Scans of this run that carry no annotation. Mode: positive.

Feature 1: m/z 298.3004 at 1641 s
mass <- c(242.261, 261.293, 262.304, 263.274, 280.302, 281.289)
int <- c(30, 48, 27, 471, 92, 999)

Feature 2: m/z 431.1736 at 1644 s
mass <- c(160.995, 179.053, 215.095, 224.983, 243.013, 255.186, 271.253, 279.248, 281.173, 311.367, 312.331, 319.032, 320.972, 335.215, 341.171, 343.048, 357.222, 361.195, 371.286, 375.158, 376.300, 413.376)
int <- c(661, 164, 51, 326, 50, 51, 52, 38, 33, 308, 66, 461, 246, 202, 30, 248, 34, 30, 32, 999, 57, 176)

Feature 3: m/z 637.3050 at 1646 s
mass <- c(353.279, 393.100, 525.273, 581.298, 628.989, 629.615)
int <- c(62, 27, 42, 999, 134, 28)

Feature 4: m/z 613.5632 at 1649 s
mass <- c(239.217, 344.264, 354.855, 356.012, 357.027, 358.110, 475.441, 483.404, 484.366, 502.440, 510.111, 513.126, 528.234, 529.288, 540.415, 551.484, 555.248, 578.461, 582.622, 595.483, 596.615, 597.536)
int <- c(44, 71, 101, 71, 187, 115, 165, 54, 56, 343, 60, 79, 63, 78, 102, 54, 70, 65, 56, 214, 999, 144)

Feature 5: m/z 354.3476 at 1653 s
mass <- c(102.973, 109.134, 148.948, 174.101, 175.107, 181.168, 208.215, 222.799, 226.254, 263.211, 264.289, 267.008, 270.241, 284.967, 291.356, 294.299, 296.213, 308.299, 312.387, 325.688, 337.344, 338.197)
int <- c(929, 108, 56, 57, 726, 93, 71, 82, 57, 68, 111, 826, 248, 301, 140, 169, 76, 117, 88, 96, 999, 62)

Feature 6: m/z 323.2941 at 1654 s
mass <- c(95.085, 97.101, 109.101, 111.117, 113.060, 123.080, 123.117, 127.075, 137.096, 137.132, 141.091, 151.112, 151.148, 155.107, 165.127, 165.164, 169.123, 179.143, 193.196, 277.289, 305.283, 323.292)
int <- c(397, 227, 613, 197, 999, 299, 622, 243, 317, 619, 234, 227, 496, 352, 199, 272, 192, 189, 183, 340, 374, 633)

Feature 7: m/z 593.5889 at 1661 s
mass <- c(262.729, 296.271, 297.296, 298.324, 340.143, 510.555, 533.568, 547.402, 575.527, 576.475, 585.243)
int <- c(21, 547, 681, 999, 61, 299, 21, 20, 143, 56, 32)

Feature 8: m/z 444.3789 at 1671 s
mass <- c(109.101, 128.954, 129.111, 151.010, 168.081, 178.009, 280.717, 296.333, 300.326, 311.294, 325.307, 341.016, 357.012, 372.811, 404.693, 426.430, 440.940)
int <- c(334, 133, 99, 88, 85, 81, 84, 171, 999, 391, 136, 182, 107, 97, 107, 758, 109)

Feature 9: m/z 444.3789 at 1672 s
mass <- c(162.126, 300.375, 301.288, 304.178, 311.261, 312.244, 329.289, 341.048, 360.036, 371.115, 381.333, 384.293, 386.472, 387.281, 388.324, 389.367, 391.288, 398.862, 400.277, 403.351, 427.412, 429.119)
int <- c(126, 999, 146, 132, 416, 201, 140, 274, 209, 248, 252, 366, 305, 353, 216, 150, 119, 201, 172, 144, 640, 968)

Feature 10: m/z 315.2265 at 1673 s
mass <- c(117.070, 296.331, 297.335, 315.227)
int <- c(18, 55, 110, 999)

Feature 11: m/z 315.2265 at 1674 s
mass <- c(117.003, 135.033, 193.157, 201.182, 203.179, 217.061, 219.116, 255.275, 259.102, 269.265, 273.227, 284.733, 287.308, 297.310, 298.240)
int <- c(165, 21, 42, 21, 50, 34, 26, 34, 30, 24, 26, 43, 29, 999, 70)

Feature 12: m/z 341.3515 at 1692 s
mass <- c(109.088, 137.030, 151.182, 174.968, 205.206, 209.130, 213.188, 221.257, 227.099, 229.255, 241.211, 257.232, 267.281, 281.284, 282.252, 285.094, 297.333, 299.198, 306.347, 309.307, 325.348, 332.955)
int <- c(538, 720, 324, 247, 215, 415, 236, 415, 392, 207, 278, 477, 999, 823, 309, 955, 209, 269, 367, 436, 492, 420)

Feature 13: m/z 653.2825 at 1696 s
mass <- c(329.184, 369.222, 385.197, 447.234, 541.201, 597.268, 597.900)
int <- c(32, 386, 22, 115, 97, 999, 27)

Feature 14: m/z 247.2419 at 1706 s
mass <- c(80.998, 83.084, 95.092, 107.013, 109.108, 121.021, 123.044, 124.065, 135.065, 137.099, 149.074, 150.198, 151.122, 163.111, 165.197, 177.153, 179.218, 189.208, 191.160, 205.150, 219.262, 229.068)
int <- c(96, 71, 167, 104, 241, 353, 223, 143, 999, 203, 966, 41, 246, 989, 310, 523, 62, 42, 611, 249, 95, 35)

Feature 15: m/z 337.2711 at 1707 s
mass <- c(83.096, 111.085, 151.118, 165.114, 169.141, 193.190, 207.078, 219.111, 253.292, 263.308, 267.221, 277.229, 281.229, 283.313, 291.291, 292.310, 295.291, 301.264, 306.304, 307.343, 319.296, 320.266)
int <- c(50, 114, 53, 59, 92, 95, 203, 65, 69, 113, 47, 174, 202, 214, 124, 74, 103, 402, 138, 996, 999, 205)

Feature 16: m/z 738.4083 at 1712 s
mass <- c(191.143, 213.125, 530.265, 548.273, 738.408)
int <- c(21, 108, 11, 197, 999)

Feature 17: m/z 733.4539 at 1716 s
mass <- c(184.035, 184.991, 243.200, 428.292, 477.408, 533.650, 534.522, 586.321, 591.282, 603.321, 617.400, 635.743, 648.164, 648.935, 651.375, 659.599, 670.625, 673.588, 697.843, 698.570, 715.582, 716.587)
int <- c(797, 253, 159, 126, 102, 90, 94, 101, 94, 105, 122, 168, 441, 200, 221, 91, 88, 374, 152, 390, 474, 999)

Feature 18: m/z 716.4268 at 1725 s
mass <- c(150.943, 165.177, 189.061, 191.167, 207.035, 285.153, 410.183, 434.212, 466.307, 508.425, 510.292, 547.038, 548.298, 604.297, 656.518, 657.434, 658.661, 659.521, 660.377, 673.681, 698.670, 699.516)
int <- c(51, 33, 41, 87, 551, 106, 999, 26, 35, 77, 66, 81, 425, 256, 44, 35, 45, 29, 370, 25, 89, 98)

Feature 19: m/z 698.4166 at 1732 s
mass <- c(191.057, 283.342, 452.300, 508.269, 586.302, 600.596, 642.334, 643.037, 653.511, 681.404)
int <- c(41, 24, 165, 373, 86, 27, 999, 23, 33, 47)

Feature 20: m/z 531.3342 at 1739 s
mass <- c(250.284, 337.376, 388.893, 403.287, 411.360, 431.700, 446.092, 447.010, 457.561, 459.461, 471.547, 472.678, 473.496, 475.332, 483.266, 485.531, 486.484, 489.157, 495.677, 513.554, 514.440, 522.863)
int <- c(55, 68, 80, 48, 55, 53, 182, 242, 66, 55, 126, 54, 310, 107, 56, 71, 125, 99, 112, 999, 184, 211)

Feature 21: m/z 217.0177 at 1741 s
mass <- c(73.998, 95.109, 115.093, 121.043, 128.993, 129.959, 133.079, 142.952, 147.098, 154.984, 157.031, 158.001, 161.155, 173.107, 174.188, 175.130, 176.005, 189.172, 199.156)
int <- c(34, 56, 60, 64, 139, 40, 135, 22, 81, 999, 572, 131, 101, 974, 115, 65, 29, 48, 800)

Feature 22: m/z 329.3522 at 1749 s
mass <- c(92.088, 98.984, 110.901, 128.953, 135.080, 156.172, 157.104, 175.056, 175.075, 217.155, 226.884, 255.116, 299.314, 301.327, 311.315, 329.356)
int <- c(59, 999, 69, 139, 75, 80, 66, 61, 93, 90, 157, 110, 267, 117, 161, 281)

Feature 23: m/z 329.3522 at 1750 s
mass <- c(135.087, 137.097, 175.100, 177.072, 197.094, 203.102, 209.140, 217.204, 231.134, 244.993, 251.006, 252.995, 255.122, 269.277, 270.248, 273.191, 299.345, 301.305, 302.316, 311.243, 312.310, 313.251)
int <- c(47, 92, 111, 40, 75, 46, 82, 88, 52, 72, 409, 734, 76, 92, 54, 77, 63, 811, 42, 999, 102, 44)

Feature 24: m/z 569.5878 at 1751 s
mass <- c(164.921, 284.295, 285.298, 286.301)
int <- c(31, 570, 999, 523)

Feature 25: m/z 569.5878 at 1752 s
mass <- c(284.346, 285.328, 286.326)
int <- c(532, 999, 553)

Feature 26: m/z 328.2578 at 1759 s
mass <- c(250.969, 253.053, 300.330, 310.294, 311.227)
int <- c(46, 91, 999, 434, 97)

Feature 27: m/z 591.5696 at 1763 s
mass <- c(195.044, 284.262, 306.250, 307.252, 308.217, 347.391, 350.319, 506.565, 507.441, 516.475, 517.570, 529.815, 531.479, 545.359, 547.511, 555.505, 571.561, 573.619, 574.577, 582.606)
int <- c(28, 36, 529, 999, 536, 23, 22, 24, 25, 22, 22, 30, 91, 24, 40, 23, 25, 272, 158, 51)

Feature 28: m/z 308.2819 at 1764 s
mass <- c(98.891, 103.110, 170.964, 171.189, 179.178, 267.771, 268.866, 273.257, 290.177, 291.269, 308.281)
int <- c(24, 19, 19, 21, 23, 21, 18, 73, 33, 111, 999)

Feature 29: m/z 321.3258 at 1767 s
mass <- c(113.083, 139.064, 149.149, 163.133, 177.140, 182.065, 193.210, 206.100, 208.798, 219.264, 233.189, 237.169, 238.944, 243.238, 247.295, 261.263, 262.229, 263.287, 277.320, 303.253, 304.370, 305.287)
int <- c(69, 56, 71, 58, 124, 55, 63, 50, 115, 76, 188, 117, 104, 73, 104, 93, 64, 119, 88, 999, 155, 271)

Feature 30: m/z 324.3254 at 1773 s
mass <- c(111.090, 120.995, 124.045, 128.112, 137.074, 139.170, 142.107, 156.146, 170.163, 181.230, 193.070, 240.277, 247.288, 254.273, 269.288, 281.225, 282.287, 283.308, 289.329, 306.327, 307.317, 308.289)
int <- c(89, 73, 82, 76, 165, 84, 77, 250, 249, 106, 127, 287, 344, 245, 115, 80, 106, 77, 205, 711, 999, 91)

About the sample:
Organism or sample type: Homo sapiens
MS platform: LTQ Orbitrap Velos
Material: Calu-3 2B4 cells
Treatment: MERS-CoV expressing RFP infection
Method: lipidomics, positive mode
Time: 18 hours
Title: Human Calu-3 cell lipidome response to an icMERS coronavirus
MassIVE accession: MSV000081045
